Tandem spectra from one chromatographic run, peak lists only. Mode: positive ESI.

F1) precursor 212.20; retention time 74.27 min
{57.939, 349}
{72.093, 999}
{113.128, 35}
{126.114, 55}
{136.155, 62}
{138.149, 210}
{138.957, 33}
{140.124, 126}
{141.104, 735}
{142.161, 41}
{154.199, 81}
{155.115, 319}
{166.083, 381}
{169.161, 111}
{179.050, 255}
{180.188, 48}
{184.182, 53}
{195.183, 487}

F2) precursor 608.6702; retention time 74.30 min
{520.688, 125}
{590.793, 999}
{591.785, 331}

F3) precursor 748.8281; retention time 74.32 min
{184.149, 20}
{356.406, 68}
{364.366, 32}
{552.658, 54}
{590.705, 34}
{594.773, 37}
{618.706, 44}
{636.811, 43}
{660.811, 32}
{702.956, 163}
{730.901, 306}
{731.860, 999}
{741.162, 26}

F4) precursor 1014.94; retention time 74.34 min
{603.594, 112}
{631.630, 91}
{659.653, 737}
{687.671, 999}
{715.713, 512}
{743.750, 29}
{997.320, 25}
{998.024, 267}

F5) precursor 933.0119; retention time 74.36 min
{577.719, 112}
{603.703, 39}
{605.659, 193}
{631.680, 53}
{633.681, 154}
{659.788, 125}
{661.774, 79}
{687.732, 64}
{835.967, 24}
{857.292, 36}
{870.146, 51}
{871.857, 34}
{876.993, 27}
{880.094, 312}
{898.085, 912}
{914.306, 85}
{915.194, 390}
{916.116, 999}

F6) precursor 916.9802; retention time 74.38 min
{842.993, 29}
{863.951, 137}
{881.956, 999}
{899.088, 100}
{900.013, 245}

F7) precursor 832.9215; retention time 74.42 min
{184.108, 54}
{342.375, 44}
{520.645, 169}
{521.670, 49}
{534.691, 39}
{548.688, 63}
{562.736, 39}
{576.720, 233}
{577.738, 69}
{580.625, 36}
{590.740, 136}
{591.716, 51}
{798.042, 54}
{815.059, 999}
{816.013, 934}

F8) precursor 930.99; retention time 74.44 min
{255.234, 38}
{269.300, 47}
{297.306, 38}
{311.266, 65}
{325.305, 59}
{367.331, 44}
{409.500, 35}
{479.505, 37}
{603.583, 91}
{605.611, 53}
{631.633, 101}
{659.633, 46}
{878.085, 55}
{895.117, 53}
{896.012, 588}
{911.892, 77}
{913.094, 455}
{913.997, 999}

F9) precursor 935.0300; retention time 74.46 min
{605.813, 22}
{635.746, 21}
{661.690, 34}
{663.684, 35}
{689.713, 20}
{879.990, 29}
{882.089, 36}
{899.117, 141}
{900.150, 121}
{917.104, 999}
{918.081, 65}

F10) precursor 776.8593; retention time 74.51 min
{272.294, 86}
{282.286, 28}
{296.359, 36}
{300.330, 261}
{301.357, 25}
{356.437, 69}
{730.964, 27}
{758.894, 315}
{759.881, 999}

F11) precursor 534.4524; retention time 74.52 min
{292.108, 42}
{296.359, 999}
{310.317, 30}
{324.335, 28}
{394.357, 39}
{443.169, 31}
{476.455, 28}
{492.559, 52}
{498.516, 44}
{516.624, 242}
{517.395, 217}
{518.313, 60}
{525.212, 30}

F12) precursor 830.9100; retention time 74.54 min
{184.065, 62}
{284.310, 32}
{340.363, 57}
{561.365, 24}
{562.828, 28}
{579.198, 29}
{704.698, 25}
{732.860, 207}
{746.935, 30}
{772.881, 25}
{774.896, 28}
{788.939, 25}
{794.897, 45}
{796.024, 113}
{796.953, 26}
{801.231, 25}
{813.018, 533}
{814.037, 999}

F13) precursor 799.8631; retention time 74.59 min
{474.656, 108}
{477.541, 58}
{505.659, 63}
{519.660, 60}
{533.688, 77}
{547.518, 100}
{561.719, 67}
{589.722, 59}
{603.761, 108}
{617.781, 59}
{631.823, 92}
{645.866, 76}
{673.871, 99}
{687.903, 56}
{715.902, 84}
{729.840, 92}
{781.911, 999}
{782.957, 60}

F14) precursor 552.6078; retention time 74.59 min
{282.316, 6}
{296.332, 140}
{300.326, 16}
{356.389, 51}
{534.598, 51}
{552.608, 999}

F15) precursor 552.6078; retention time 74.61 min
{270.276, 55}
{296.364, 596}
{300.345, 57}
{398.464, 50}
{534.648, 999}
{535.668, 447}

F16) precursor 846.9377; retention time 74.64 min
{296.332, 5}
{534.599, 50}
{535.602, 20}
{562.631, 7}
{576.647, 6}
{590.662, 92}
{591.666, 40}
{592.668, 5}
{594.657, 8}
{828.930, 45}
{829.932, 27}
{830.936, 6}
{846.939, 999}

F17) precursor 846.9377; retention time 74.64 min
{534.680, 274}
{535.735, 38}
{562.692, 42}
{590.754, 551}
{591.750, 97}
{829.057, 999}
{830.028, 300}

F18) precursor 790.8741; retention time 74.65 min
{534.792, 73}
{552.718, 37}
{592.843, 288}
{605.692, 190}
{697.400, 31}
{745.088, 26}
{756.010, 22}
{772.069, 37}
{772.998, 317}
{774.039, 999}

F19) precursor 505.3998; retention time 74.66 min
{193.208, 78}
{207.803, 103}
{235.271, 79}
{267.163, 146}
{285.163, 92}
{365.365, 74}
{378.430, 81}
{390.311, 70}
{393.393, 134}
{421.499, 83}
{434.521, 114}
{445.285, 192}
{459.546, 122}
{469.519, 99}
{474.344, 75}
{478.658, 136}
{487.388, 999}
{497.039, 466}

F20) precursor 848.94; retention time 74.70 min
{534.841, 85}
{535.834, 167}
{563.813, 24}
{590.905, 194}
{591.865, 348}
{830.130, 999}

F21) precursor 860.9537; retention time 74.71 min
{197.139, 41}
{211.240, 21}
{370.402, 53}
{576.674, 23}
{579.673, 20}
{604.733, 27}
{825.993, 21}
{841.720, 40}
{843.116, 369}
{843.948, 999}

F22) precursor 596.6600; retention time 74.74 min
{357.440, 999}
{358.393, 665}

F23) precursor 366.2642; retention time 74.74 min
{109.105, 21}
{136.011, 25}
{194.128, 26}
{197.060, 999}
{321.299, 76}
{322.313, 27}
{355.750, 24}
{366.266, 128}

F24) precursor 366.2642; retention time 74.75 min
{123.117, 81}
{184.112, 160}
{198.116, 83}
{200.241, 117}
{212.106, 87}
{220.096, 85}
{227.273, 125}
{295.316, 124}
{296.309, 284}
{306.283, 168}
{308.947, 844}
{322.677, 105}
{325.137, 122}
{331.342, 244}
{339.274, 163}
{340.120, 424}
{348.426, 999}
{349.364, 901}

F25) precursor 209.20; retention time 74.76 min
{139.177, 146}
{149.008, 999}
{167.048, 622}
{190.060, 37}
{191.052, 897}

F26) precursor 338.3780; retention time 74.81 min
{95.113, 49}
{109.069, 95}
{111.145, 75}
{121.157, 77}
{170.184, 21}
{177.202, 28}
{191.181, 26}
{198.109, 33}
{219.157, 32}
{220.116, 24}
{221.233, 30}
{266.332, 32}
{268.331, 173}
{279.239, 76}
{280.231, 26}
{293.085, 41}
{303.322, 999}
{304.185, 78}

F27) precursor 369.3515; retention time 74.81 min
{95.085, 41}
{109.101, 59}
{135.117, 96}
{147.117, 135}
{149.133, 56}
{161.133, 136}
{175.149, 62}
{189.164, 47}
{203.180, 40}
{215.180, 56}
{229.196, 32}
{233.227, 41}
{243.211, 54}
{257.227, 45}
{259.243, 58}
{273.258, 35}
{287.274, 42}
{369.352, 999}

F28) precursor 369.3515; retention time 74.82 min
{135.103, 551}
{147.124, 475}
{149.147, 348}
{161.162, 644}
{175.133, 365}
{189.177, 542}
{203.174, 524}
{205.198, 229}
{215.169, 402}
{219.224, 282}
{229.170, 286}
{233.217, 677}
{243.234, 999}
{247.311, 239}
{257.226, 575}
{259.257, 579}
{273.283, 441}
{287.242, 649}

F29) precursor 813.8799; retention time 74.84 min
{184.054, 74}
{435.477, 68}
{449.472, 66}
{516.595, 59}
{547.692, 57}
{561.615, 72}
{575.756, 61}
{589.674, 74}
{631.742, 69}
{645.707, 77}
{659.808, 89}
{673.883, 71}
{687.836, 70}
{715.841, 98}
{729.893, 91}
{743.934, 79}
{757.976, 115}
{795.870, 999}

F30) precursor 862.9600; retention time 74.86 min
{370.431, 29}
{549.785, 27}
{563.568, 114}
{577.661, 49}
{578.718, 31}
{579.732, 28}
{589.656, 61}
{591.655, 72}
{603.578, 24}
{606.587, 26}
{844.042, 229}
{845.165, 491}
{845.958, 999}

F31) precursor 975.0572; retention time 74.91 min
{591.383, 92}
{666.881, 140}
{667.947, 66}
{675.759, 312}
{701.820, 76}
{703.783, 219}
{718.902, 67}
{816.840, 65}
{847.750, 76}
{849.064, 125}
{899.063, 270}
{919.033, 184}
{922.192, 441}
{928.959, 97}
{939.049, 141}
{940.139, 891}
{957.294, 999}
{958.138, 795}

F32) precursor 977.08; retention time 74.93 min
{535.493, 47}
{549.594, 60}
{563.638, 68}
{577.536, 67}
{675.790, 67}
{677.686, 192}
{689.743, 66}
{691.768, 106}
{703.809, 199}
{705.720, 400}
{717.812, 80}
{719.786, 47}
{921.941, 82}
{928.061, 50}
{941.214, 168}
{942.113, 99}
{959.087, 999}
{959.970, 109}

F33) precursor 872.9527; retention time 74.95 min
{340.278, 66}
{560.709, 34}
{575.593, 72}
{578.687, 34}
{588.623, 46}
{599.577, 56}
{606.707, 34}
{687.605, 35}
{746.829, 44}
{774.887, 217}
{788.953, 62}
{814.996, 37}
{830.926, 39}
{837.005, 50}
{837.953, 237}
{838.904, 46}
{854.950, 509}
{856.059, 999}

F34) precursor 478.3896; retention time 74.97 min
{151.146, 40}
{168.163, 162}
{171.172, 55}
{180.220, 27}
{278.205, 29}
{282.184, 35}
{294.368, 41}
{308.259, 36}
{343.088, 31}
{352.417, 33}
{390.385, 36}
{421.363, 63}
{442.726, 68}
{446.317, 43}
{451.684, 47}
{460.398, 999}
{461.427, 467}
{470.125, 31}

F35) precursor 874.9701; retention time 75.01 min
{342.396, 39}
{522.668, 59}
{562.753, 44}
{575.580, 167}
{577.689, 93}
{578.835, 96}
{579.790, 43}
{590.689, 81}
{601.644, 108}
{603.636, 92}
{618.754, 54}
{619.855, 33}
{689.824, 36}
{777.048, 39}
{840.016, 97}
{856.180, 111}
{857.260, 598}
{858.053, 999}

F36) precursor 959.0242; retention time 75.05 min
{885.213, 32}
{906.027, 150}
{924.045, 999}
{941.275, 98}
{942.095, 295}

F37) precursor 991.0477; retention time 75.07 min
{549.536, 58}
{577.562, 541}
{579.651, 48}
{605.608, 333}
{633.706, 28}
{661.703, 31}
{663.821, 75}
{689.744, 480}
{691.703, 999}
{703.735, 40}
{705.705, 77}
{717.728, 680}
{719.757, 423}
{745.797, 85}
{938.163, 30}
{956.015, 35}
{973.195, 67}
{974.100, 103}

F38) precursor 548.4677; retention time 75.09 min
{237.179, 71}
{264.304, 215}
{270.276, 116}
{298.309, 66}
{305.795, 101}
{324.351, 97}
{335.266, 77}
{339.378, 61}
{436.358, 68}
{474.520, 68}
{489.366, 93}
{490.393, 162}
{502.560, 161}
{504.685, 92}
{513.364, 63}
{530.562, 999}
{531.492, 521}
{540.221, 97}

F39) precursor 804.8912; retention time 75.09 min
{184.074, 10}
{244.264, 9}
{272.295, 36}
{282.316, 52}
{296.332, 113}
{300.326, 460}
{301.330, 35}
{328.358, 30}
{356.389, 19}
{786.880, 49}
{787.884, 11}
{804.890, 999}

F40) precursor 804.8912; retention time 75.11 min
{272.289, 53}
{282.296, 77}
{296.324, 163}
{297.332, 21}
{300.310, 999}
{301.296, 129}
{328.403, 68}
{356.336, 53}
{608.710, 29}
{758.906, 22}
{786.934, 591}
{787.921, 342}

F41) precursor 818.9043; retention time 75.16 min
{300.299, 20}
{356.440, 70}
{547.556, 29}
{562.752, 56}
{580.601, 28}
{772.981, 34}
{800.976, 260}
{801.950, 999}

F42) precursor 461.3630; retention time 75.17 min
{83.097, 74}
{99.128, 448}
{141.125, 899}
{149.030, 141}
{155.153, 596}
{167.086, 40}
{287.222, 21}
{289.103, 999}
{302.353, 88}
{303.206, 800}
{307.201, 452}
{321.193, 402}
{443.519, 107}
{444.402, 23}

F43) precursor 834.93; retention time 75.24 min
{184.121, 108}
{474.375, 119}
{535.655, 219}
{537.580, 130}
{549.618, 174}
{561.481, 88}
{563.640, 737}
{575.568, 111}
{576.796, 95}
{577.675, 123}
{589.636, 75}
{638.809, 122}
{680.802, 598}
{745.003, 92}
{789.129, 52}
{799.804, 109}
{816.998, 888}
{818.031, 999}

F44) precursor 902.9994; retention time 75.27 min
{169.186, 24}
{183.191, 49}
{197.215, 24}
{225.244, 32}
{239.201, 28}
{370.361, 34}
{547.565, 31}
{575.579, 26}
{590.828, 27}
{594.762, 33}
{601.715, 27}
{603.582, 460}
{605.614, 36}
{868.099, 27}
{883.560, 37}
{884.322, 145}
{885.470, 672}
{886.085, 999}

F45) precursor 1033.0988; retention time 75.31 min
{648.817, 212}
{649.823, 184}
{731.929, 637}
{733.034, 218}
{746.913, 217}
{759.971, 144}
{760.970, 297}
{761.954, 300}
{773.978, 152}
{950.107, 235}
{968.331, 307}
{980.243, 244}
{984.045, 361}
{997.134, 158}
{998.402, 219}
{999.921, 999}
{1015.297, 693}
{1016.162, 454}

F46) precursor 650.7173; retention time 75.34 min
{282.333, 122}
{286.324, 52}
{300.345, 290}
{310.381, 57}
{338.389, 183}
{370.458, 729}
{408.504, 142}
{412.507, 999}
{455.181, 37}
{478.690, 40}
{520.671, 60}
{538.598, 30}
{562.761, 78}
{576.738, 66}
{594.756, 209}
{618.849, 24}
{632.776, 98}
{633.743, 36}

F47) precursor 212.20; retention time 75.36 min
{57.962, 631}
{114.110, 109}
{118.077, 50}
{123.149, 258}
{126.126, 362}
{137.173, 151}
{140.073, 154}
{151.180, 98}
{152.075, 999}
{154.198, 185}
{155.165, 451}
{166.144, 421}
{167.181, 98}
{171.073, 196}
{178.101, 78}
{188.004, 62}
{194.196, 926}
{195.219, 516}

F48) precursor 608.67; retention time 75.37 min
{254.285, 9}
{268.300, 10}
{282.316, 334}
{296.332, 48}
{310.347, 13}
{338.379, 21}
{352.395, 45}
{454.499, 17}
{520.582, 124}
{538.594, 21}
{590.661, 38}
{591.665, 8}
{608.671, 999}

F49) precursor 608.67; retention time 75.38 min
{282.352, 999}
{283.020, 35}
{300.367, 26}
{353.388, 27}
{520.711, 959}
{521.665, 54}
{538.702, 93}
{576.747, 40}
{590.794, 794}
{591.803, 234}

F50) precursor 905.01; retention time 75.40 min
{356.348, 59}
{549.548, 24}
{577.415, 81}
{595.909, 26}
{603.715, 124}
{604.737, 56}
{605.711, 343}
{607.830, 30}
{631.613, 59}
{633.668, 26}
{885.940, 73}
{887.132, 314}
{888.018, 999}

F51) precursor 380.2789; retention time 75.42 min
{213.055, 999}
{274.150, 407}

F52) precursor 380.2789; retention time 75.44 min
{119.093, 76}
{194.199, 84}
{225.150, 75}
{226.744, 95}
{228.092, 85}
{247.165, 89}
{257.210, 165}
{268.338, 218}
{281.224, 88}
{298.298, 179}
{302.339, 71}
{320.365, 204}
{324.383, 110}
{335.353, 110}
{338.288, 121}
{345.294, 108}
{346.425, 72}
{362.343, 999}

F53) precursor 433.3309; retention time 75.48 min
{99.115, 222}
{127.121, 710}
{141.094, 775}
{149.081, 287}
{167.102, 42}
{273.885, 30}
{275.142, 866}
{279.263, 33}
{288.024, 45}
{289.126, 999}
{293.258, 286}
{307.245, 288}
{321.064, 31}
{323.039, 51}
{377.386, 26}
{415.462, 154}
{416.348, 74}

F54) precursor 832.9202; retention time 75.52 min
{111.116, 11}
{184.074, 193}
{268.301, 21}
{272.295, 76}
{282.317, 35}
{296.331, 55}
{300.326, 213}
{310.345, 10}
{324.362, 18}
{328.357, 78}
{338.379, 16}
{352.394, 27}
{356.389, 100}
{743.146, 10}
{770.783, 11}
{786.883, 14}
{814.912, 65}
{832.923, 999}

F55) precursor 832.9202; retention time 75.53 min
{184.163, 73}
{296.353, 87}
{300.366, 420}
{328.375, 229}
{352.382, 46}
{356.441, 284}
{561.704, 25}
{563.570, 30}
{678.907, 28}
{787.180, 77}
{798.280, 22}
{815.077, 838}
{816.045, 999}
{816.651, 31}

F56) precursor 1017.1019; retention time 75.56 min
{482.663, 31}
{603.730, 37}
{689.876, 87}
{717.868, 66}
{743.779, 29}
{789.559, 38}
{930.062, 33}
{941.156, 60}
{942.134, 51}
{954.013, 45}
{957.076, 40}
{961.282, 81}
{962.166, 29}
{964.268, 206}
{981.170, 72}
{982.302, 497}
{999.205, 480}
{1000.220, 999}

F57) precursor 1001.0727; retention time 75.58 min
{109.102, 826}
{140.010, 484}
{189.026, 515}
{204.031, 628}
{221.146, 551}
{241.097, 653}
{277.853, 563}
{341.215, 552}
{370.764, 613}
{383.058, 540}
{431.940, 663}
{536.276, 586}
{541.186, 636}
{685.065, 555}
{704.324, 654}
{927.049, 999}
{983.052, 946}

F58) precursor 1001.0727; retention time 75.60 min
{908.105, 24}
{927.298, 106}
{948.161, 188}
{965.221, 86}
{966.204, 999}
{983.168, 150}
{984.195, 268}

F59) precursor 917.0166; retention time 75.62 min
{300.314, 23}
{342.376, 26}
{594.701, 20}
{617.643, 21}
{818.928, 29}
{881.125, 42}
{882.099, 115}
{898.094, 49}
{899.290, 409}
{900.072, 999}

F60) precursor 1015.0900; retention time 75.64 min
{510.713, 50}
{629.963, 42}
{659.782, 115}
{672.033, 39}
{687.716, 171}
{715.787, 83}
{901.054, 37}
{902.092, 66}
{913.274, 41}
{939.071, 72}
{941.196, 58}
{942.092, 36}
{956.551, 57}
{959.189, 37}
{979.276, 67}
{980.243, 676}
{997.207, 607}
{998.171, 999}

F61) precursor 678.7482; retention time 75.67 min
{272.338, 999}
{282.314, 32}
{300.360, 852}
{310.365, 108}
{314.336, 30}
{352.417, 32}
{356.441, 173}
{440.533, 26}
{524.664, 21}
{548.678, 37}
{590.780, 34}
{660.852, 61}
{661.672, 90}

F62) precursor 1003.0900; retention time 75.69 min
{703.995, 41}
{929.128, 55}
{940.183, 23}
{942.372, 21}
{945.269, 20}
{947.010, 71}
{950.133, 153}
{967.250, 44}
{968.193, 999}
{985.268, 204}
{986.147, 778}

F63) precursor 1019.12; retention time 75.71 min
{549.556, 51}
{551.552, 28}
{577.666, 43}
{605.778, 34}
{632.825, 37}
{633.773, 29}
{717.914, 81}
{719.862, 159}
{745.932, 85}
{747.916, 125}
{773.847, 44}
{780.916, 27}
{964.175, 84}
{966.334, 26}
{983.210, 99}
{984.239, 134}
{1001.224, 999}
{1002.298, 182}

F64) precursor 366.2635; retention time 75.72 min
{100.079, 76}
{107.144, 79}
{182.899, 72}
{183.903, 94}
{197.060, 999}
{363.292, 82}
{366.264, 128}

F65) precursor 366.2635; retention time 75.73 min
{131.118, 78}
{168.168, 65}
{176.877, 78}
{197.134, 67}
{207.104, 108}
{210.190, 132}
{226.285, 121}
{243.244, 122}
{255.215, 105}
{307.704, 169}
{309.072, 999}
{324.271, 160}
{330.358, 63}
{331.413, 70}
{340.173, 320}
{348.258, 913}
{349.362, 588}
{350.195, 105}

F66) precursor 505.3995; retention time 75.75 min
{109.091, 185}
{151.151, 302}
{282.204, 170}
{293.189, 130}
{321.137, 144}
{375.312, 176}
{393.398, 326}
{400.220, 158}
{447.534, 165}
{459.409, 158}
{469.253, 136}
{470.560, 184}
{487.541, 999}
{488.439, 309}
{489.315, 140}
{490.871, 193}
{496.802, 608}
{497.704, 150}

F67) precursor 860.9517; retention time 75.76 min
{300.267, 36}
{356.326, 59}
{815.015, 21}
{842.824, 144}
{843.948, 999}

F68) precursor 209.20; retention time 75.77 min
{149.031, 999}
{167.037, 387}
{182.229, 91}
{191.048, 726}

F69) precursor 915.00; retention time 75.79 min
{578.806, 38}
{662.705, 23}
{816.974, 72}
{879.105, 33}
{880.127, 136}
{881.115, 22}
{885.137, 24}
{897.096, 318}
{898.083, 999}

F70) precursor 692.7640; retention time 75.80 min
{272.296, 11}
{282.316, 144}
{286.311, 16}
{300.327, 9}
{338.379, 8}
{352.395, 60}
{356.389, 9}
{370.405, 8}
{380.426, 56}
{384.421, 6}
{436.488, 9}
{454.499, 7}
{520.581, 9}
{538.593, 8}
{604.676, 13}
{674.755, 58}
{675.759, 19}
{692.765, 999}

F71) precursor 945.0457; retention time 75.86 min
{183.185, 22}
{209.153, 24}
{370.351, 35}
{627.706, 22}
{646.784, 23}
{673.744, 22}
{695.724, 20}
{884.960, 28}
{909.146, 23}
{910.167, 49}
{926.388, 130}
{927.293, 468}
{928.176, 999}

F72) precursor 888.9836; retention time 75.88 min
{356.440, 29}
{566.646, 41}
{576.687, 28}
{589.615, 46}
{590.653, 31}
{591.673, 21}
{828.990, 26}
{853.852, 23}
{855.046, 40}
{871.009, 315}
{871.995, 999}

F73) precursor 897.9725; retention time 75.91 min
{617.775, 114}
{631.789, 101}
{659.774, 147}
{673.726, 141}
{687.815, 103}
{715.907, 91}
{729.874, 128}
{743.885, 94}
{757.863, 162}
{772.024, 119}
{785.899, 101}
{799.955, 163}
{814.017, 155}
{827.961, 172}
{839.934, 92}
{842.117, 165}
{880.023, 999}
{881.011, 113}

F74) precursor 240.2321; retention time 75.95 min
{72.087, 468}
{101.092, 94}
{112.139, 73}
{140.136, 72}
{142.172, 85}
{151.145, 65}
{152.079, 98}
{152.808, 126}
{154.162, 511}
{169.210, 632}
{181.216, 999}
{182.113, 529}
{195.145, 92}
{199.920, 114}
{204.256, 86}
{207.206, 160}
{222.262, 663}
{223.217, 416}

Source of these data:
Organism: Homo sapiens
Acquired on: LTQ Orbitrap Velos
Preparation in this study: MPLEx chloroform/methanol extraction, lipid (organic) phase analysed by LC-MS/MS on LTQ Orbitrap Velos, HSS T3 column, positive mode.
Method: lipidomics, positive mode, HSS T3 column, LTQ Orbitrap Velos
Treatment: mock infection
Time: 36 h
Extract: MPLEx chloroform phase (lipids)
Material: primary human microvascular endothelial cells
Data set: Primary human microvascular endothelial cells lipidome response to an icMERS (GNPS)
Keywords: omics, lipidomics, MERS-CoV
